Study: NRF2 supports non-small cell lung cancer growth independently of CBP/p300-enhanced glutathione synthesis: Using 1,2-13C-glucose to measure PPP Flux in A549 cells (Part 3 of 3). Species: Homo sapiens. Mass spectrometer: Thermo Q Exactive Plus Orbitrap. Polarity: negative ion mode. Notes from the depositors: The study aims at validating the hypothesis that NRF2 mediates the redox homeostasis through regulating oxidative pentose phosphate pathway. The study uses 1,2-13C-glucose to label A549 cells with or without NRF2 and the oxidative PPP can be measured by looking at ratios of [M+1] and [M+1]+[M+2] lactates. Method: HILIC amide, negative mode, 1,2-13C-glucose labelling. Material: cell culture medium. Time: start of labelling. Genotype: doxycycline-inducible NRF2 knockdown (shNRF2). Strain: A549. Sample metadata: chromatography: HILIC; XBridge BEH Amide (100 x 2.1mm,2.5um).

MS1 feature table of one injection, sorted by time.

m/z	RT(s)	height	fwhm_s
217.011	381	1.4e5	10
125.899	382	2.3e5	4
154.940	382	8.0e4	2
172.965	382	6.4e4	2
217.106	382	6.4e4	9
106.040	382	4.2e5	2
113.034	382	1.0e5	2
107.024	382	7.5e4	9
155.063	383	9.3e4	5
116.968	383	7.1e4	9
364.562	383	6.4e4	4
137.026	383	6.5e4	14
129.055	383	3.5e5	56
282.796	385	7.0e4	3
116.933	385	4.2e5	13
125.899	385	2.0e5	2
155.946	385	1.2e5	25
61.971	386	2.5e5	4
125.899	387	2.0e5	2
159.102	387	6.3e4	5
217.011	387	1.2e5	3
189.076	387	6.9e4	40
184.937	387	6.4e4	11
172.965	387	6.7e4	8
116.969	387	6.2e4	5
114.935	388	8.6e5	97
125.899	388	1.6e5	3
155.064	388	8.9e4	3
105.988	388	6.4e4	2
116.933	388	4.4e5	7
137.026	389	6.9e4	6
116.886	389	6.9e4	7
243.033	390	1.4e5	2
120.021	390	9.9e4	3
172.949	390	6.6e4	10
68.013	390	2.6e5	1
94.979	390	1.1e6	11
125.899	390	1.9e5	5
197.997	391	7.3e4	6
217.107	391	6.7e4	8
61.019	391	1.5e5	2
61.032	391	6.2e4	9
365.556	391	9.0e4	11
116.968	391	7.3e4	5
157.050	392	1.6e5	29
76.969	392	1.1e5	26
155.063	392	9.6e4	6
173.030	392	7.1e4	8
196.054	392	6.5e4	15
165.021	392	6.7e4	9
169.876	392	9.2e4	9
117.927	394	1.1e6	5
511.425	394	7.1e4	3
125.899	394	2.0e5	3
172.949	394	6.5e4	6
218.999	394	9.0e4	31
164.512	394	6.4e4	10
219.007	394	1.4e5	57
116.886	394	7.9e4	6
154.938	395	9.7e4	8
116.923	395	6.7e4	4
217.011	395	1.4e5	2
174.992	395	1.5e5	60
99.924	395	1.1e5	28
136.990	396	4.5e5	130
125.899	396	2.1e5	2
137.026	396	8.4e4	5
94.979	396	1.1e6	4
329.030	396	1.4e5	36
115.920	396	6.7e4	19
365.054	396	1.9e5	39
76.969	396	1.1e5	5
172.964	396	7.2e4	13
60.019	397	2.5e5	2
172.884	397	6.4e4	8
125.899	397	2.0e5	1
61.019	397	1.3e5	2
377.731	397	7.0e4	6
60.001	397	1.6e5	7
60.014	397	9.5e4	7
76.969	398	1.2e5	3
116.933	398	4.2e5	13
116.923	398	6.8e4	3
125.899	399	2.0e5	3
164.011	399	2.2e5	61
114.935	399	7.9e5	4
217.106	399	6.6e4	8
383.066	399	1.3e5	3
297.171	399	6.2e4	28
384.389	400	6.9e4	4
94.979	400	1.1e6	3
117.927	400	1.1e6	4
137.026	401	8.4e4	5
383.317	401	1.2e5	2
158.988	401	7.0e4	9
116.923	401	6.7e4	3
125.899	402	1.9e5	3
114.935	402	7.8e5	6
282.545	402	6.2e4	7
199.097	403	7.7e4	23
155.063	403	9.4e4	9
175.060	403	6.8e4	29
62.003	403	2.5e5	9
61.019	403	1.4e5	3
116.968	403	8.1e4	9
173.031	403	6.4e4	10
217.011	404	1.4e5	6
142.016	404	1.1e5	4
76.969	404	1.1e5	7
125.899	404	1.8e5	3
377.397	405	1.7e5	1
154.938	406	9.9e4	4
172.883	406	6.9e4	9
116.886	406	8.4e4	5
117.928	407	1.1e6	5
169.876	407	8.4e4	13
169.086	407	6.3e4	50
125.899	407	1.8e5	2
76.969	407	1.0e5	1
252.924	407	6.4e4	5
165.021	408	6.6e4	8
282.545	408	6.8e4	2
216.992	408	6.6e4	5
173.031	408	6.5e4	5
155.063	408	1.0e5	5
116.968	409	7.7e4	6
95.975	409	6.7e4	16
283.228	409	6.5e4	1
116.933	410	3.4e5	3
217.011	410	1.3e5	3
96.968	411	1.2e6	2
125.899	411	1.9e5	4
76.969	411	1.3e5	10
154.939	411	1.0e5	7
163.024	411	6.4e4	2
136.990	411	4.8e5	11
172.884	412	6.3e4	10
125.899	412	1.7e5	2
169.876	412	7.5e4	8
116.923	413	7.4e4	8
137.026	413	7.5e4	2
169.123	413	6.6e4	3
96.968	413	1.1e6	5
123.901	414	5.1e5	38
125.899	414	1.6e5	2
393.905	414	6.2e4	20
116.933	414	3.6e5	12
117.928	415	1.0e6	2
137.026	415	7.6e4	2
60.031	415	1.5e5	5
155.063	415	1.0e5	10
136.990	416	4.8e5	8
61.971	416	1.6e5	3
238.950	417	6.7e4	44
125.899	417	1.7e5	3
316.927	417	6.9e4	11
154.940	417	9.2e4	2
120.021	417	8.4e4	7
172.949	417	7.9e4	22
61.032	418	6.3e4	11
125.899	418	1.7e5	2
173.031	419	7.0e4	10
140.985	419	2.2e5	76
383.317	419	1.3e5	3
172.965	419	9.0e4	58
96.968	419	1.0e6	5
125.899	419	1.8e5	3
134.046	421	5.4e5	31
154.938	421	1.1e5	4
172.950	421	7.7e4	5
172.884	421	7.4e4	8
60.001	421	1.4e5	4
61.019	421	1.8e5	5
116.886	421	8.6e4	4
165.021	422	6.7e4	5
203.103	423	6.4e4	15
125.899	423	1.8e5	2
243.368	423	6.3e4	2
384.389	423	6.3e4	4
155.064	423	1.1e5	3
116.969	423	8.4e4	3
173.031	423	7.5e4	3
169.876	424	8.6e4	7
173.081	424	6.7e4	15
116.923	425	7.7e4	7
142.019	425	2.9e5	12
76.969	425	1.2e5	5
309.171	425	6.5e4	15
217.011	426	1.1e5	5
155.063	426	1.1e5	8
116.933	426	3.6e5	7
116.968	426	8.5e4	8
172.963	426	7.4e4	39
297.244	426	6.5e4	2
96.968	426	9.1e5	3
125.899	426	1.9e5	4
137.026	426	9.8e4	12
173.031	426	7.0e4	4
125.899	429	1.6e5	3
95.979	429	9.9e4	10
